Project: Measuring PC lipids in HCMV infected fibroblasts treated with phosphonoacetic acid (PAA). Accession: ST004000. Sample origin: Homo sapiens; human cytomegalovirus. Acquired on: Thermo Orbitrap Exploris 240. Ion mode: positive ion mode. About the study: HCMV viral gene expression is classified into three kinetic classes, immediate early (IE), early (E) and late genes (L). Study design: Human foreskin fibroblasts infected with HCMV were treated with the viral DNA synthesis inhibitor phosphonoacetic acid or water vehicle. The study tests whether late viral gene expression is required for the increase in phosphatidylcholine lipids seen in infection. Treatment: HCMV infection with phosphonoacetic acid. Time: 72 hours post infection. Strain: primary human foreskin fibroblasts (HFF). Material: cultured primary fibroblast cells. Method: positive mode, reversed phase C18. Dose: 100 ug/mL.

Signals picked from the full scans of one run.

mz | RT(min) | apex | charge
533.4028 | 15.50 | 8.2e4 | -
467.3823 | 15.52 | 9.6e4 | -
564.4254 | 15.52 | 9.2e4 | -
561.4344 | 15.52 | 8.1e4 | -
724.5339 | 15.52 | 7.9e4 | -
907.2597 | 15.52 | 6.9e4 | -
1399.3126 | 15.55 | 1.7e5 | 1
300.0723 | 15.55 | 1.0e5 | -
624.8466 | 15.55 | 7.8e4 | -
496.4199 | 15.55 | 7.8e4 | -
1835.4928 | 15.55 | 7.5e4 | -
610.6244 | 15.55 | 6.9e4 | -
707.4909 | 15.55 | 6.7e4 | -
488.8722 | 15.55 | 6.3e4 | -
468.3891 | 15.57 | 6.5e4 | -
753.5678 | 15.58 | 9.7e4 | -
862.6477 | 15.58 | 9.3e4 | -
908.2584 | 15.58 | 7.7e4 | -
318.2443 | 15.60 | 1.1e5 | -
727.6821 | 15.60 | 6.7e4 | -
596.6086 | 15.61 | 8.1e4 | -
778.5541 | 15.61 | 8.0e4 | -
497.3812 | 15.65 | 9.9e4 | -
531.4621 | 15.65 | 8.4e4 | -
438.3786 | 15.65 | 7.3e4 | -
838.8373 | 15.65 | 6.6e4 | -
453.3667 | 15.66 | 1.1e5 | -
422.3264 | 15.66 | 9.8e4 | -
719.4364 | 15.66 | 8.7e4 | -
467.4935 | 15.68 | 8.0e4 | -
680.7031 | 15.68 | 7.6e4 | -
444.4046 | 15.69 | 1.0e5 | -
705.4206 | 15.71 | 8.0e4 | -
221.1173 | 15.71 | 6.9e4 | -
778.5895 | 15.73 | 8.8e4 | -
821.1902 | 15.73 | 6.8e4 | -
707.4910 | 15.73 | 6.3e4 | -
762.2195 | 15.74 | 6.8e4 | -
533.4394 | 15.76 | 8.8e4 | -
560.4958 | 15.76 | 6.9e4 | -
447.3465 | 15.77 | 8.7e4 | -
574.4466 | 15.77 | 8.6e4 | -
698.2548 | 15.79 | 1.6e5 | -
700.2529 | 15.79 | 9.9e4 | -
582.8621 | 15.79 | 8.9e4 | -
482.0205 | 15.79 | 8.6e4 | -
237.1961 | 15.79 | 6.8e4 | -
209.1647 | 15.79 | 6.3e4 | -
238.1670 | 15.79 | 6.2e4 | -
533.4027 | 15.82 | 7.1e4 | -
485.4673 | 15.82 | 6.5e4 | -
210.1853 | 15.82 | 6.3e4 | -
906.2592 | 15.84 | 1.0e5 | 1
547.4188 | 15.85 | 8.8e4 | -
556.4414 | 15.85 | 8.2e4 | -
419.3157 | 15.87 | 1.1e5 | -
544.1374 | 15.87 | 8.0e4 | -
612.1819 | 15.87 | 6.7e4 | -
355.0696 | 15.89 | 8.2e4 | -
733.4523 | 15.89 | 6.4e4 | -
262.1518 | 15.90 | 7.4e4 | -
685.4356 | 15.90 | 6.2e4 | -
266.2226 | 15.94 | 7.5e4 | -
467.3827 | 15.95 | 8.5e4 | -
680.7026 | 15.95 | 7.9e4 | -
207.1856 | 15.95 | 7.4e4 | -
482.4046 | 15.97 | 1.3e5 | -
463.4262 | 15.97 | 7.4e4 | -
677.3900 | 15.97 | 6.9e4 | -
762.2194 | 15.97 | 6.5e4 | -
488.8721 | 15.97 | 6.2e4 | -
510.0519 | 15.98 | 1.4e5 | -
530.4202 | 15.98 | 7.9e4 | -
700.2530 | 15.98 | 6.5e4 | -
724.5340 | 16.00 | 1.1e5 | -
596.6087 | 16.00 | 6.3e4 | -
312.3260 | 16.02 | 9.9e4 | -
835.2392 | 16.02 | 9.7e4 | -
685.4357 | 16.03 | 7.8e4 | -
562.2817 | 16.03 | 6.1e4 | -
591.4816 | 16.06 | 7.1e4 | -
611.1847 | 16.08 | 1.1e5 | -
699.2557 | 16.08 | 9.6e4 | -
614.4834 | 16.10 | 8.3e4 | -
531.4619 | 16.10 | 6.8e4 | -
209.0808 | 16.10 | 6.6e4 | -
556.2549 | 16.11 | 8.1e4 | -
237.1961 | 16.11 | 7.0e4 | -
724.5341 | 16.13 | 8.7e4 | -
815.5857 | 16.13 | 6.3e4 | -
906.2593 | 16.14 | 8.4e4 | -
389.2686 | 16.14 | 7.6e4 | -
762.2189 | 16.14 | 7.4e4 | -
778.5537 | 16.16 | 9.1e4 | -
707.4909 | 16.16 | 8.7e4 | -
220.2060 | 16.16 | 8.0e4 | -
780.5684 | 16.16 | 6.3e4 | -
753.5682 | 16.18 | 1.1e5 | -
324.2467 | 16.18 | 1.0e5 | -
443.2195 | 16.19 | 7.7e4 | -
